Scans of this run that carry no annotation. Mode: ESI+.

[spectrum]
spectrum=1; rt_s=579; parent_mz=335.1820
mass  I(rel)
91.0532  28
97.1003  27
109.1030  31
111.0810  28
123.0822  30
123.1161  28
165.0905  30
193.0824  38
209.0771  40
223.0883  32
233.1151  31
277.1408  60
279.1559  33
333.1954  31
335.1822  100

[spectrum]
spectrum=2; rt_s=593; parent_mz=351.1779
mass  I(rel)
86.0958  76
97.0648  52
109.1011  49
123.0429  70
125.0944  36
137.0965  38
163.0712  50
177.0862  41
179.1069  43
193.0802  52
209.0758  57
284.2957  100
291.1173  43
291.1563  46
293.1343  79
349.1612  99
349.1980  75
351.1765  84

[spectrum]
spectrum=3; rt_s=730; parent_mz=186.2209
mass  I(rel)
98.9606  26
100.9555  6
102.9557  4
114.9557  19
115.9642  13
116.9716  100
117.9752  11
118.9670  49
126.9668  41
127.9729  6
128.9618  21
130.9510  9
132.9683  7
148.9607  34
149.9617  5
150.9577  14
158.9547  5

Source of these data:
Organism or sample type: Homo sapiens
Instrument: maXis
Preparation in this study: Stool swabs extracted in 1:9 water:ethanol overnight at -20 C; milk extracted with methanol (1:4), resuspended in 1:1 methanol:water. C18 UHPLC, Bruker maXis HD qToF, positive mode MS/MS.
Method: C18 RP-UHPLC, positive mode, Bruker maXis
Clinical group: preterm infant
Material: milk feed
Project: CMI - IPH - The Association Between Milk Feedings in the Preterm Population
